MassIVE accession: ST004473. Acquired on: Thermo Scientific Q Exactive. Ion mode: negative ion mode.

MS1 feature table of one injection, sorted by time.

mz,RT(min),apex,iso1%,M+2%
281.249,9.16,2.6e5,-,-
204.055,9.16,1.7e5,-,-
228.064,9.16,1.5e5,-,-
241.217,9.16,1.4e5,-,-
169.087,9.16,1.1e5,-,-
343.172,9.16,1.1e5,-,-
122.022,9.16,8.7e4,-,-
319.097,9.16,7.9e4,-,-
213.186,9.16,7.0e4,-,-
121.014,9.16,6.8e4,-,-
250.112,9.16,6.4e4,-,-
213.150,9.16,5.6e4,-,-
127.041,9.16,5.5e4,-,-
246.066,9.18,2.4e5,-,-
113.061,9.18,2.0e5,-,-
268.122,9.18,1.3e5,-,-
151.040,9.18,1.2e5,-,-
138.987,9.18,8.9e4,-,-
269.249,9.18,7.7e4,-,-
211.991,9.18,3.8e4,-,-
284.268,9.20,1.9e5,-,-
215.065,9.20,1.9e5,-,-
389.128,9.20,7.2e4,-,-
122.025,9.20,6.9e4,-,-
297.153,9.20,6.5e4,-,-
89.926,9.20,6.3e4,-,-
273.100,9.20,5.3e4,-,-
381.115,9.20,5.2e4,-,-
309.048,9.20,3.9e4,-,-
276.044,9.22,1.5e5,-,-
136.863,9.22,1.0e5,-,-
318.055,9.22,9.1e4,-,-
265.148,9.22,8.4e4,-,-
243.062,9.22,8.1e4,-,-
129.039,9.22,6.8e4,-,-
342.016,9.22,6.2e4,-,-
208.089,9.22,4.4e4,-,-
155.108,9.22,4.3e4,-,-
116.928,9.25,3.9e5,-,-
332.145,9.25,3.7e5,11,-
269.212,9.25,8.4e4,-,-
221.093,9.25,6.9e4,-,-
126.020,9.25,6.8e4,-,-
131.138,9.27,1.6e5,-,-
190.026,9.27,3.7e4,-,-
73.029,9.29,4.1e5,-,-
288.155,9.29,4.1e4,-,-
165.019,9.34,6.8e4,-,-
141.092,9.34,6.5e4,-,-
197.020,9.34,3.8e4,-,-
87.020,9.37,5.1e4,-,-
112.052,9.39,3.3e5,-,-
140.964,9.39,1.5e5,-,-
204.913,9.39,5.4e4,-,-
157.098,9.41,1.8e5,-,-
228.932,9.41,1.7e5,-,-
180.926,9.41,8.1e4,-,-
246.898,9.41,5.4e4,-,-
181.009,9.44,3.4e5,-,-
134.895,9.44,2.9e5,-,-
85.999,9.44,9.5e4,-,-
71.013,9.44,7.1e4,-,-
294.904,9.44,5.5e4,-,-
334.896,9.44,3.8e4,-,-
204.971,9.46,2.4e5,-,-
270.942,9.46,1.0e5,-,-
136.892,9.46,9.4e4,-,-
123.989,9.46,8.5e4,-,-
256.996,9.46,5.7e4,-,-
222.915,9.46,3.8e4,-,-
280.957,9.46,3.7e4,-,-
310.935,9.49,4.9e4,-,-
150.017,9.49,4.3e4,-,-
141.056,9.49,3.9e4,-,-
328.984,9.49,3.8e4,-,-
156.005,9.49,3.7e4,-,-
244.906,9.49,3.6e4,-,-
219.077,9.51,1.1e5,-,-
286.974,9.51,6.2e4,-,-
148.952,9.51,5.2e4,-,-
158.989,9.51,4.5e4,-,-
220.944,9.53,4.8e4,-,-
235.072,9.56,7.6e4,-,-
145.087,9.56,3.8e4,-,-
91.050,9.56,3.7e4,-,-
130.108,9.58,2.4e5,-,-
150.002,9.58,9.6e4,-,-
130.053,9.58,7.5e4,-,-
115.921,9.58,6.2e4,-,-
190.051,9.58,6.1e4,-,-
105.979,9.58,4.0e4,-,-
418.326,9.58,3.8e4,-,-
188.046,9.60,2.5e5,-,-
214.070,9.60,2.5e5,-,-
276.044,9.60,1.3e5,-,-
318.055,9.60,9.6e4,-,-
175.984,9.60,7.6e4,-,-
389.128,9.60,7.5e4,-,-
248.024,9.60,7.0e4,-,-
174.056,9.60,6.6e4,-,-
250.111,9.60,4.8e4,-,-
120.987,9.60,4.3e4,-,-
78.919,9.60,4.1e4,-,-
272.099,9.63,2.3e5,10,-
125.900,9.63,2.0e5,-,-
252.083,9.63,2.0e5,-,-
116.972,9.63,1.8e5,-,-
317.102,9.63,1.6e5,-,-
246.028,9.63,1.6e5,-,-
448.196,9.63,1.4e5,-,-
136.863,9.63,1.4e5,-,-
359.150,9.63,1.4e5,-,-
293.176,9.63,1.3e5,-,-
134.866,9.63,1.2e5,-,-
317.139,9.63,1.1e5,-,-
323.156,9.63,1.0e5,-,-
299.138,9.63,9.8e4,-,-
328.069,9.63,6.7e4,-,-
307.047,9.63,6.3e4,-,-
228.039,9.63,6.0e4,-,-
192.105,9.63,5.6e4,-,-
121.944,9.63,5.1e4,-,-
160.935,9.63,5.0e4,-,-
136.016,9.63,4.7e4,-,-
248.057,9.63,4.3e4,-,-
268.122,9.65,1.8e5,-,-
204.055,9.65,1.7e5,-,-
228.064,9.65,1.5e5,-,-
120.016,9.65,1.3e5,-,-
294.094,9.65,1.0e5,-,-
265.148,9.65,8.6e4,-,-
115.007,9.65,8.2e4,-,-
343.172,9.65,7.6e4,-,-
190.043,9.65,7.3e4,-,-
365.167,9.65,7.1e4,-,-
126.056,9.65,6.4e4,-,-
450.192,9.65,5.7e4,-,-
336.149,9.65,4.9e4,-,-
128.082,9.65,4.5e4,-,-
131.138,9.67,3.5e5,-,-
143.071,9.67,2.1e5,-,-
417.322,9.67,1.4e5,-,-
319.097,9.67,6.1e4,-,-
282.252,9.67,5.8e4,-,-
127.898,9.67,5.2e4,-,-
138.056,9.67,4.5e4,-,-
271.228,9.67,4.3e4,-,-
198.075,9.67,4.0e4,-,-
138.987,9.69,7.5e4,-,-
114.936,9.69,5.5e4,-,-
370.079,9.69,4.8e4,-,-
421.227,9.69,4.5e4,-,-
312.038,9.69,4.3e4,-,-
310.042,9.69,4.0e4,-,-
246.066,9.72,2.3e5,-,-
342.016,9.72,6.1e4,-,-
147.946,9.72,5.8e4,-,-
89.926,9.72,5.7e4,-,-
141.056,9.72,4.9e4,-,-
106.041,9.76,3.5e5,-,-
128.072,9.76,1.4e5,-,-
141.070,9.76,1.4e5,-,-
133.050,9.76,1.4e5,-,-
129.050,9.76,4.8e4,-,-
167.071,9.76,3.9e4,-,-
158.939,9.79,7.0e4,-,-
146.046,9.79,4.7e4,-,-
207.945,9.79,4.3e4,-,-
103.004,9.79,4.2e4,-,-
162.960,9.81,2.3e5,-,-
143.991,9.81,1.1e5,-,-
294.904,9.81,5.5e4,-,-
215.129,9.81,4.4e4,-,-
121.072,9.81,3.9e4,-,-
122.968,9.81,3.8e4,-,-
149.024,9.88,4.3e4,-,-
140.964,9.91,1.7e5,-,-
301.120,9.91,9.1e4,-,-
216.901,9.91,4.4e4,-,-
96.009,9.91,4.2e4,-,-
105.989,9.93,3.8e5,-,-
112.052,9.93,3.1e5,-,-
206.002,9.93,1.4e5,-,-
188.036,9.93,1.4e5,-,-
220.996,9.93,9.4e4,-,-
270.039,9.93,8.4e4,-,-
294.001,9.93,6.5e4,-,-
244.032,9.93,5.0e4,-,-
197.020,9.93,4.1e4,-,-
208.000,9.93,4.0e4,-,-
233.021,9.95,2.6e5,-,-
144.030,9.95,2.5e5,-,-
324.006,9.95,1.6e5,12,39
319.077,9.95,1.5e5,-,-
246.981,9.95,1.4e5,-,-
94.005,9.95,8.7e4,-,-
222.012,9.95,8.3e4,-,-
99.009,9.95,6.9e4,-,-
264.022,9.95,6.8e4,-,-
336.011,9.95,4.7e4,-,-
346.026,9.95,4.6e4,-,-
359.973,9.95,4.1e4,-,-
100.040,9.98,1.1e5,-,-
236.992,9.98,3.7e4,-,-
130.134,10.00,2.6e5,-,-
149.043,10.00,1.3e5,-,-
126.020,10.00,1.1e5,-,-
92.975,10.00,7.1e4,-,-
290.056,10.00,7.0e4,-,-
147.987,10.03,1.9e5,-,-
148.102,10.03,1.8e5,-,-
115.004,10.03,1.3e5,-,-
123.989,10.03,1.1e5,-,-
306.033,10.03,1.1e5,-,-
149.041,10.03,6.6e4,-,-
151.043,10.03,4.1e4,-,-
202.026,10.05,1.8e5,-,-
232.026,10.05,7.6e4,-,-
322.968,10.05,5.4e4,-,-
140.963,10.07,1.3e5,-,-
141.071,10.10,1.7e5,-,-
179.035,10.10,4.7e4,-,-
299.006,10.12,7.9e4,-,-
235.974,10.12,7.6e4,-,-
222.915,10.12,5.1e4,-,-
283.029,10.12,4.6e4,-,-
256.996,10.15,9.8e4,-,-
280.957,10.17,4.3e4,-,-
156.943,10.17,3.8e4,-,-
130.040,10.19,4.2e5,-,-
132.982,10.19,3.9e5,-,-
199.098,10.19,2.6e5,-,-
254.171,10.19,2.6e5,-,-
297.157,10.19,2.5e5,-,-
188.939,10.19,1.4e5,-,-
132.030,10.19,1.2e5,-,-
380.164,10.19,9.8e4,-,-
361.156,10.19,9.8e4,-,-
129.019,10.19,9.7e4,-,-
156.121,10.19,7.5e4,-,-
159.015,10.19,7.1e4,-,-
153.092,10.19,6.1e4,-,-
320.142,10.19,5.7e4,-,-
146.046,10.19,5.4e4,-,-
240.964,10.19,5.2e4,-,-
112.104,10.19,4.7e4,-,-
90.971,10.22,4.2e5,-,-
201.113,10.22,1.5e5,-,-
142.996,10.22,8.8e4,-,-
176.093,10.22,7.2e4,-,-
197.082,10.22,4.0e4,-,-
315.910,10.22,3.8e4,-,-
143.118,10.22,3.7e4,-,-
221.951,10.24,3.1e5,-,-
237.091,10.24,3.0e5,-,-
116.035,10.24,1.6e5,-,-
134.061,10.24,1.3e5,-,-
261.944,10.24,9.4e4,-,-
94.030,10.24,9.1e4,-,-
185.082,10.24,8.3e4,-,-
144.975,10.24,8.1e4,-,-
96.960,10.24,6.7e4,-,-
112.937,10.24,5.6e4,-,-
152.072,10.24,5.6e4,-,-
154.966,10.24,5.0e4,-,-
241.108,10.24,4.4e4,-,-
243.124,10.24,4.2e4,-,-
327.916,10.24,4.1e4,-,-
200.969,10.24,3.7e4,-,-
171.066,10.26,3.2e5,-,-
221.067,10.26,2.6e5,-,-
127.077,10.26,1.7e5,-,-
105.019,10.26,1.4e5,-,-
108.022,10.26,1.3e5,-,-
173.057,10.26,1.3e5,-,-
182.057,10.26,9.2e4,17,-
343.072,10.26,9.0e4,-,-
259.057,10.26,8.6e4,-,-
171.041,10.26,8.2e4,-,-
135.030,10.26,7.3e4,-,-
108.029,10.26,6.7e4,-,-
192.061,10.26,6.6e4,-,-
217.108,10.26,6.1e4,-,-
272.883,10.26,6.0e4,-,-
218.043,10.26,5.8e4,-,-
109.029,10.26,5.8e4,-,-
139.043,10.26,5.8e4,-,-
112.040,10.26,5.7e4,-,-
315.114,10.26,5.6e4,-,-
215.093,10.26,5.2e4,-,-
110.025,10.26,5.1e4,-,-
285.135,10.26,4.9e4,-,-
213.077,10.26,4.8e4,-,-
281.039,10.26,4.4e4,-,-
157.050,10.26,4.3e4,-,-
182.009,10.26,4.1e4,-,-
348.140,10.29,3.4e5,-,-
117.929,10.29,2.0e5,-,-
99.926,10.29,1.3e5,-,-
195.906,10.29,1.1e5,-,-
114.934,10.29,9.4e4,-,-
224.056,10.29,7.9e4,-,-
287.065,10.29,6.1e4,-,-
125.036,10.29,5.0e4,-,-
189.077,10.29,4.9e4,-,-
81.046,10.29,4.8e4,-,-
118.927,10.29,4.8e4,-,-
240.155,10.29,4.6e4,-,-
201.077,10.29,4.0e4,-,-
192.911,10.29,4.0e4,-,-
221.093,10.29,3.9e4,-,-
173.082,10.31,2.2e5,-,-
136.892,10.31,1.6e5,-,-
160.089,10.31,1.3e5,-,-
283.141,10.31,6.0e4,-,-
135.895,10.31,5.6e4,-,-
228.932,10.36,1.5e5,-,-
235.072,10.38,1.5e5,-,-
122.072,10.38,8.0e4,-,-
432.084,10.38,4.6e4,-,-
313.120,10.41,2.4e5,18,-
72.993,10.41,1.1e5,-,-
145.014,10.46,2.3e5,-,-
236.953,10.46,8.8e4,-,-
427.086,10.46,8.0e4,-,-
344.073,10.48,9.4e4,-,-
115.921,10.48,5.4e4,-,-
327.063,10.48,5.4e4,-,-
249.981,10.48,5.1e4,-,-
281.108,10.50,2.5e5,13,-
399.096,10.50,2.5e5,15,-
354.032,10.50,2.1e5,-,-
356.029,10.50,2.1e5,15,39
107.050,10.50,1.7e5,-,-
276.054,10.50,1.5e5,-,-
134.061,10.50,1.4e5,-,-
608.160,10.50,1.1e5,-,-
441.081,10.50,9.3e4,-,-
162.056,10.50,8.5e4,-,-
278.044,10.50,8.3e4,-,-
117.035,10.50,8.0e4,-,-
141.070,10.50,7.8e4,-,-
95.010,10.50,6.6e4,-,-
251.097,10.50,6.6e4,-,-
218.022,10.50,6.2e4,-,-
234.981,10.50,5.8e4,-,-
279.992,10.50,5.8e4,-,-
586.178,10.53,3.7e5,36,-
216.043,10.53,1.1e5,-,-
417.060,10.53,8.5e4,-,-
133.053,10.53,4.2e4,-,-
136.077,10.53,3.7e4,-,-
181.064,10.55,3.6e5,11,-
130.041,10.55,1.6e5,13,-
235.954,10.55,1.3e5,-,-
789.235,10.55,1.2e5,45,-
208.935,10.55,7.5e4,-,-
468.100,10.55,6.3e4,-,-
421.079,10.55,5.9e4,-,-
236.024,10.55,5.5e4,-,-
602.153,10.55,5.4e4,-,-
250.981,10.55,4.6e4,-,-
236.002,10.55,4.4e4,-,-
443.078,10.55,3.9e4,-,-
137.987,10.55,3.7e4,-,-
238.025,10.57,3.4e5,10,39
203.052,10.57,1.8e5,-,-
338.056,10.57,4.1e4,-,-
278.001,10.60,9.9e4,-,-
180.031,10.60,4.9e4,-,-
284.052,10.62,2.5e5,-,-
196.994,10.62,1.6e5,-,-
232.979,10.62,5.2e4,-,-
487.107,10.62,4.0e4,-,-
76.970,10.64,3.9e5,-,-
72.009,10.64,5.9e4,-,-
245.043,10.67,3.9e5,-,-
179.989,10.69,3.6e5,-,-
115.004,10.69,8.2e4,-,-
242.041,10.72,1.3e5,-,-
159.066,10.72,7.6e4,-,-
420.105,10.72,6.4e4,-,-
251.067,10.72,3.8e4,-,-
180.144,10.74,2.6e5,-,-
172.958,10.79,4.2e5,-,-
116.111,10.79,4.2e5,-,-
176.984,10.79,1.2e5,-,-
324.044,10.79,5.1e4,-,-
560.165,10.79,3.7e4,-,-
116.111,10.81,4.1e5,-,-
87.045,10.81,3.6e5,-,-
308.013,10.81,1.3e5,-,-
94.951,10.81,7.0e4,-,-
258.921,10.81,5.1e4,-,-
285.055,10.81,3.9e4,-,-
95.980,10.83,2.6e5,-,-
213.015,10.83,7.0e4,-,-
379.091,10.83,6.6e4,-,-
173.045,10.83,4.0e4,-,-
292.034,10.86,3.6e5,13,32
